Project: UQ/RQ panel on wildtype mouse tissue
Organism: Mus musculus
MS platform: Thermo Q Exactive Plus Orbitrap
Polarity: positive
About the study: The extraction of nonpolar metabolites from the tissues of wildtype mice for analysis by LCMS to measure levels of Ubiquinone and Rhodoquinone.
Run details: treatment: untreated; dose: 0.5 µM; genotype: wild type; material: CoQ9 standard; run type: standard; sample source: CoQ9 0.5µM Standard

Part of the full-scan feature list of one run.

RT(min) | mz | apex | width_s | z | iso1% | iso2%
6.64 | 926.693 | 3.5e4 | 7 | - | - | -
6.64 | 729.422 | 2.9e4 | 3 | - | - | -
6.64 | 954.727 | 2.8e4 | 4 | - | - | -
6.64 | 840.679 | 2.7e4 | 17 | - | - | -
6.64 | 963.716 | 2.5e4 | 9 | - | - | -
6.64 | 902.705 | 2.4e4 | 7 | - | - | -
6.64 | 965.704 | 2.3e4 | 12 | - | - | -
6.64 | 821.620 | 2.2e4 | 9 | - | - | -
6.64 | 853.613 | 1.9e4 | 5 | - | - | -
6.64 | 810.568 | 1.9e4 | 9 | - | - | -
6.64 | 781.590 | 1.7e4 | 7 | - | - | -
6.64 | 834.744 | 1.7e4 | 87 | - | - | -
6.65 | 810.548 | 1.9e4 | 9 | - | - | -
6.65 | 802.602 | 1.8e4 | 6 | - | - | -
6.66 | 694.635 | 3.2e4 | 30 | - | - | -
6.66 | 837.599 | 2.9e4 | 6 | - | - | -
6.66 | 683.639 | 2.4e4 | 23 | - | - | -
6.66 | 930.660 | 2.1e4 | 10 | - | - | -
6.66 | 874.791 | 2.0e4 | 6 | - | - | -
6.66 | 851.604 | 1.8e4 | 4 | - | - | -
6.66 | 751.526 | 1.6e4 | 23 | - | - | -
6.69 | 853.629 | 2.1e4 | 6 | - | - | -
6.69 | 954.739 | 2.0e4 | 4 | - | - | -
6.69 | 783.589 | 1.9e4 | 8 | - | - | -
6.69 | 838.608 | 1.8e4 | 6 | - | - | -
6.69 | 611.350 | 1.6e4 | 4 | 1 | 41 | -
6.70 | 903.649 | 3.1e4 | 9 | - | - | -
6.70 | 963.705 | 1.7e4 | 6 | - | - | -
6.70 | 874.803 | 1.7e4 | 4 | - | - | -
6.71 | 687.432 | 2.2e4 | 5 | - | - | -
6.71 | 710.511 | 1.9e4 | 57 | - | - | -
6.71 | 851.594 | 1.6e4 | 10 | - | - | -
6.72 | 618.623 | 2.8e4 | 49 | - | - | -
6.72 | 729.406 | 2.6e4 | 14 | - | - | -
6.72 | 902.719 | 2.3e4 | 10 | - | - | -
6.72 | 771.608 | 2.2e4 | 6 | - | - | -
6.72 | 635.457 | 1.8e4 | 9 | - | - | -
6.73 | 688.526 | 2.2e4 | 6 | - | - | -
6.73 | 723.498 | 2.1e4 | 6 | - | - | -
6.73 | 800.576 | 1.7e4 | 5 | - | - | -
6.73 | 904.680 | 1.6e4 | 4 | - | - | -
6.74 | 783.605 | 2.7e4 | 10 | 1 | 57 | -
6.74 | 809.567 | 2.6e4 | 4 | - | - | -
6.74 | 652.631 | 2.5e4 | 18 | - | - | -
6.74 | 605.409 | 2.3e4 | 10 | - | - | -
6.74 | 853.721 | 2.1e4 | 15 | - | - | -
6.74 | 755.570 | 2.0e4 | 5 | - | - | -
6.74 | 817.589 | 1.7e4 | 20 | 1 | 69 | -
6.74 | 731.550 | 1.7e4 | 14 | - | - | -
6.74 | 646.456 | 1.6e4 | 5 | - | - | -
6.77 | 614.481 | 2.0e4 | 46 | - | - | -
6.78 | 672.534 | 2.2e4 | 19 | - | - | -
6.80 | 877.744 | 2.2e4 | 10 | - | - | -
6.81 | 604.618 | 2.3e4 | 25 | - | - | -
6.81 | 786.593 | 2.2e4 | 30 | - | - | -
6.81 | 850.728 | 1.8e4 | 2 | - | - | -
6.83 | 845.606 | 1.7e4 | 8 | - | - | -
6.84 | 926.697 | 2.8e4 | 6 | - | - | -
6.84 | 942.708 | 2.0e4 | 6 | - | - | -
6.84 | 771.623 | 1.9e4 | 6 | - | - | -
6.84 | 862.771 | 1.6e4 | 9 | - | - | -
6.87 | 672.532 | 2.1e4 | 5 | - | - | -
6.87 | 635.465 | 1.8e4 | 8 | - | - | -
6.88 | 800.589 | 2.1e4 | 9 | - | - | -
6.88 | 810.573 | 2.0e4 | 6 | - | - | -
6.88 | 751.524 | 1.8e4 | 23 | - | - | -
6.88 | 904.660 | 1.7e4 | 4 | - | - | -
6.88 | 878.758 | 1.7e4 | 4 | - | - | -
6.88 | 849.623 | 1.6e4 | 6 | - | - | -
6.88 | 661.448 | 1.6e4 | 8 | - | - | -
6.89 | 843.717 | 2.5e4 | 3 | 1 | 55 | -
6.89 | 769.593 | 2.3e4 | 14 | - | - | -
6.89 | 962.723 | 1.7e4 | 31 | - | - | -
6.89 | 747.538 | 1.7e4 | 14 | - | - | -
6.90 | 947.712 | 3.3e4 | 7 | - | - | -
6.90 | 901.675 | 2.7e4 | 9 | - | - | -
6.90 | 827.595 | 2.5e4 | 7 | 1 | 65 | -
6.90 | 829.625 | 2.3e4 | 4 | - | - | -
6.90 | 961.705 | 2.0e4 | 5 | - | - | -
6.90 | 761.565 | 1.9e4 | 6 | - | - | -
6.90 | 810.558 | 1.7e4 | 6 | - | - | -
6.94 | 877.733 | 1.6e4 | 4 | - | - | -
6.95 | 755.569 | 1.7e4 | 7 | - | - | -
6.95 | 900.687 | 1.7e4 | 17 | - | - | -
6.96 | 769.601 | 2.6e4 | 16 | - | - | -
6.96 | 878.745 | 1.7e4 | 6 | - | - | -
6.98 | 703.416 | 3.3e4 | 10 | - | - | -
6.98 | 673.481 | 2.7e4 | 6 | - | - | -
6.98 | 955.710 | 2.4e4 | 18 | - | - | -
6.98 | 672.535 | 2.4e4 | 50 | - | - | -
6.98 | 648.469 | 2.1e4 | 15 | - | - | -
6.98 | 786.582 | 2.0e4 | 9 | - | - | -
6.98 | 777.574 | 1.7e4 | 17 | - | - | -
6.98 | 798.576 | 1.7e4 | 28 | - | - | -
6.98 | 748.547 | 1.7e4 | 17 | - | - | -
6.98 | 603.445 | 1.7e4 | 18 | - | - | -
6.99 | 874.265 | 3.0e4 | 10 | 1 | 85 | -
6.99 | 688.533 | 2.1e4 | 22 | - | - | -
6.99 | 755.580 | 1.7e4 | 4 | - | - | -
6.99 | 854.736 | 1.6e4 | 8 | - | - | -
7.00 | 677.480 | 3.4e4 | 16 | - | - | -
7.00 | 837.589 | 3.3e4 | 12 | - | - | -
7.00 | 944.718 | 3.2e4 | 69 | - | - | -
7.00 | 843.717 | 3.2e4 | 5 | - | - | -
7.00 | 619.437 | 3.0e4 | 36 | - | - | -
7.00 | 809.577 | 2.9e4 | 2 | - | - | -
7.00 | 770.619 | 2.6e4 | 9 | - | - | -
7.00 | 963.706 | 2.5e4 | 8 | - | - | -
7.00 | 659.529 | 2.3e4 | 28 | - | - | -
7.00 | 737.538 | 2.3e4 | 11 | - | - | -
7.00 | 902.710 | 2.3e4 | 9 | - | - | -
7.00 | 670.421 | 2.2e4 | 14 | - | - | -
7.00 | 970.728 | 2.2e4 | 17 | 1 | 95 | 59
7.00 | 760.576 | 2.2e4 | 94 | - | - | -
7.00 | 781.598 | 2.1e4 | 6 | - | - | -
7.00 | 973.738 | 1.9e4 | 22 | - | - | -
7.00 | 845.613 | 1.9e4 | 32 | 1 | 69 | -
7.00 | 853.721 | 1.9e4 | 25 | - | - | -
7.00 | 666.458 | 1.9e4 | 16 | - | - | -
7.00 | 810.570 | 1.8e4 | 4 | - | - | -
7.00 | 656.506 | 1.8e4 | 57 | - | - | -
7.00 | 707.471 | 1.8e4 | 4 | - | - | -
7.00 | 782.736 | 1.7e4 | 20 | - | - | -
7.00 | 653.473 | 1.7e4 | 10 | - | - | -
7.00 | 862.774 | 1.7e4 | 7 | - | - | -
7.00 | 960.714 | 1.6e4 | 15 | - | - | -
7.00 | 830.640 | 1.6e4 | 10 | - | - | -
7.01 | 872.761 | 3.5e4 | 25 | - | - | -
7.01 | 649.447 | 3.4e4 | 117 | 1 | 44 | -
7.01 | 703.403 | 3.3e4 | 7 | - | - | -
7.01 | 671.469 | 3.1e4 | 62 | - | - | -
7.01 | 859.683 | 3.0e4 | 28 | - | - | -
7.01 | 952.706 | 2.9e4 | 47 | - | - | -
7.01 | 827.599 | 2.9e4 | 21 | - | - | -
7.01 | 963.721 | 2.9e4 | 16 | 1 | 68 | 93
7.01 | 614.806 | 2.6e4 | 44 | - | - | -
7.01 | 829.615 | 2.5e4 | 8 | - | - | -
7.01 | 793.577 | 2.3e4 | 17 | - | - | -
7.01 | 675.502 | 2.3e4 | 25 | - | - | -
7.01 | 642.367 | 2.2e4 | 14 | - | - | -
7.01 | 817.588 | 2.2e4 | 11 | 1 | 59 | -
7.01 | 732.551 | 2.2e4 | 27 | - | - | -
7.01 | 810.548 | 2.1e4 | 12 | - | - | -
7.01 | 789.594 | 2.1e4 | 10 | - | - | -
7.01 | 851.584 | 2.0e4 | 7 | - | - | -
7.01 | 776.568 | 2.0e4 | 6 | - | - | -
7.01 | 761.576 | 1.9e4 | 48 | - | - | -
7.01 | 900.782 | 1.9e4 | 5 | - | - | -
7.01 | 674.500 | 1.9e4 | 34 | - | - | -
7.01 | 714.441 | 1.8e4 | 7 | - | - | -
7.01 | 890.784 | 1.7e4 | 16 | - | - | -
7.01 | 611.356 | 1.7e4 | 23 | - | - | -
7.01 | 757.465 | 1.5e4 | 12 | - | - | -
7.01 | 782.580 | 1.5e4 | 4 | - | - | -
7.02 | 928.709 | 3.7e4 | 13 | - | - | -
7.02 | 835.575 | 2.9e4 | 10 | - | - | -
7.02 | 759.567 | 2.7e4 | 50 | - | - | -
7.02 | 967.710 | 2.6e4 | 20 | 1 | 60 | -
7.02 | 605.417 | 2.5e4 | 25 | - | - | -
7.02 | 904.651 | 2.5e4 | 6 | - | - | -
7.02 | 961.715 | 2.5e4 | 37 | - | - | -
7.02 | 814.638 | 2.4e4 | 11 | - | - | -
7.02 | 853.599 | 2.3e4 | 12 | 1 | 59 | -
7.02 | 731.557 | 2.2e4 | 17 | - | - | -
7.02 | 693.469 | 2.1e4 | 74 | - | - | -
7.02 | 833.596 | 2.1e4 | 15 | - | - | -
7.02 | 791.553 | 2.1e4 | 20 | - | - | -
7.02 | 838.608 | 2.0e4 | 10 | - | - | -
7.02 | 847.632 | 1.9e4 | 14 | 1 | 61 | -
7.02 | 691.498 | 1.8e4 | 4 | - | - | -
7.02 | 796.638 | 1.8e4 | 12 | - | - | -
7.02 | 958.718 | 1.6e4 | 38 | - | - | -
7.02 | 626.662 | 1.6e4 | 11 | - | - | -
7.02 | 721.499 | 1.6e4 | 30 | - | - | -
7.02 | 828.620 | 1.5e4 | 21 | - | - | -
7.03 | 876.264 | 2.0e4 | 12 | 1 | 55 | -
7.03 | 838.625 | 2.0e4 | 12 | - | - | -
7.03 | 812.617 | 1.9e4 | 27 | - | - | -
7.03 | 767.532 | 1.8e4 | 17 | - | - | -
7.06 | 957.704 | 2.0e4 | 14 | - | - | -
7.07 | 888.753 | 2.9e4 | 12 | - | - | -
7.07 | 843.701 | 2.9e4 | 2 | - | - | -
7.07 | 767.549 | 2.0e4 | 6 | - | - | -
7.07 | 716.559 | 1.9e4 | 7 | - | - | -
7.07 | 800.586 | 1.9e4 | 6 | - | - | -
7.07 | 791.562 | 1.7e4 | 10 | - | - | -
7.08 | 659.529 | 2.2e4 | 42 | - | - | -
7.08 | 902.720 | 2.2e4 | 9 | - | - | -
7.09 | 783.610 | 2.3e4 | 7 | - | - | -
7.09 | 853.633 | 2.0e4 | 6 | - | - | -
7.09 | 874.779 | 1.7e4 | 7 | - | - | -
7.10 | 814.621 | 2.1e4 | 5 | - | - | -
7.10 | 631.469 | 1.9e4 | 23 | - | - | -
7.11 | 770.607 | 1.8e4 | 10 | - | - | -
7.11 | 795.611 | 1.8e4 | 5 | - | - | -
7.12 | 635.460 | 2.2e4 | 39 | - | - | -
7.12 | 611.600 | 2.1e4 | 8 | - | - | -
7.12 | 733.544 | 1.6e4 | 38 | - | - | -
7.13 | 901.676 | 2.8e4 | 4 | - | - | -
7.13 | 825.583 | 2.6e4 | 18 | - | - | -
